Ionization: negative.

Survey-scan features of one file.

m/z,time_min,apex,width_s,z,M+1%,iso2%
158.893,9.00,3.8e1,57,-,-,-
112.986,9.00,1.1e1,8,-,-,-
192.888,9.01,6.1e0,11,-,-,-
222.829,9.01,6.1e0,7,-,-,-
782.942,9.03,1.6e1,13,-,-,-
340.862,9.03,1.1e1,19,-,-,-
786.966,9.03,1.1e1,12,-,-,-
531.083,9.05,5.1e1,7,-,-,-
159.898,9.05,3.8e1,7,-,-,-
526.092,9.05,3.2e1,9,-,-,-
527.080,9.05,2.7e1,6,-,-,-
148.904,9.05,1.6e1,33,-,-,-
638.017,9.05,1.3e1,10,-,-,-
146.935,9.05,1.1e1,16,-,-,-
161.895,9.06,3.2e1,94,-,-,-
188.886,9.06,1.2e1,9,-,-,-
533.065,9.06,8.1e0,6,-,-,-
164.896,9.08,4.0e1,46,-,-,-
639.015,9.08,1.4e1,11,-,-,-
307.781,9.08,9.1e0,16,-,-,-
647.323,9.10,3.5e1,8,-,-,-
174.863,9.10,1.4e1,24,-,-,-
145.898,9.12,1.9e1,28,-,-,-
142.901,9.12,1.7e1,11,-,-,-
117.930,9.12,1.5e1,42,-,-,-
148.900,9.12,1.3e1,12,-,-,-
189.889,9.12,6.5e0,13,-,-,-
693.322,9.13,2.5e1,10,-,-,-
741.379,9.13,7.1e0,8,-,-,-
118.929,9.13,6.1e0,8,-,-,-
262.819,9.20,1.3e1,15,-,-,-
220.827,9.20,1.1e1,11,-,-,-
160.894,9.22,4.9e1,78,-,-,-
304.794,9.22,1.7e1,7,-,-,-
187.892,9.22,1.1e1,16,-,-,-
250.947,9.22,1.1e1,20,-,-,-
143.900,9.25,1.6e1,8,-,-,-
158.891,9.30,3.0e1,22,-,-,-
137.011,9.30,1.8e1,16,-,-,-
102.946,9.30,1.4e1,12,-,-,-
679.628,9.30,5.1e0,7,-,-,-
100.930,9.32,1.8e1,8,-,-,-
429.800,9.32,1.0e1,11,-,-,-
402.806,9.32,6.1e0,8,-,-,-
137.008,9.34,1.4e1,32,-,-,-
146.935,9.35,1.7e1,5,-,-,-
140.898,9.35,1.6e1,12,-,-,-
340.858,9.35,8.1e0,4,-,-,-
168.988,9.35,6.1e0,11,-,-,-
305.789,9.37,1.3e1,18,-,-,-
401.813,9.37,6.1e0,11,-,-,-
188.889,9.37,6.0e0,7,-,-,-
302.787,9.41,1.3e1,7,-,-,-
186.887,9.42,6.1e0,8,-,-,-
215.164,9.42,5.1e0,9,-,-,-
102.949,9.44,1.3e1,9,-,-,-
112.987,9.44,1.1e1,21,-,-,-
142.902,9.44,9.1e0,8,-,-,-
176.859,9.44,6.6e0,6,-,-,-
187.887,9.46,8.1e0,6,-,-,-
413.729,9.46,3.0e0,9,-,-,-
174.861,9.47,1.4e1,13,-,-,-
340.866,9.47,1.1e1,13,-,-,-
189.850,9.47,7.1e0,6,-,-,-
158.895,9.49,3.1e1,16,-,-,-
118.929,9.49,5.1e0,7,-,-,-
102.934,9.51,1.4e1,9,-,-,-
839.464,9.51,8.1e0,9,-,-,-
222.823,9.51,4.1e0,7,-,-,-
100.934,9.52,2.0e1,32,-,-,-
342.858,9.52,9.1e0,5,-,-,-
172.956,9.58,5.1e0,7,-,-,-
368.977,9.59,5.7e1,8,-,-,-
104.931,9.59,8.7e0,6,-,-,-
158.891,9.61,2.6e1,6,-,-,-
190.889,9.61,1.5e1,17,-,-,-
188.884,9.61,1.4e1,10,-,-,-
144.925,9.63,9.1e0,8,-,-,-
143.900,9.64,2.2e1,19,-,-,-
309.191,9.64,5.1e0,7,-,-,-
968.368,9.66,5.9e0,8,-,-,-
103.920,9.66,5.1e0,8,-,-,-
129.937,9.66,4.1e0,13,-,-,-
142.901,9.68,1.0e1,7,-,-,-
307.794,9.68,7.1e0,6,-,-,-
189.856,9.71,7.0e0,11,-,-,-
300.873,9.71,5.1e0,11,-,-,-
246.942,9.73,8.1e0,9,-,-,-
240.873,9.73,8.1e0,5,-,-,-
871.476,9.75,4.1e0,9,-,-,-
174.868,9.76,1.5e1,14,-,-,-
256.821,9.76,1.2e1,11,-,-,-
262.820,9.76,9.1e0,6,-,-,-
271.869,9.76,4.1e0,5,-,-,-
142.946,9.76,3.0e0,12,-,-,-
245.820,9.76,3.0e0,12,-,-,-
146.900,9.78,3.4e1,91,-,-,-
300.793,9.78,6.6e0,13,-,-,-
164.895,9.81,3.0e1,7,-,-,-
142.897,9.83,1.4e1,27,-,-,-
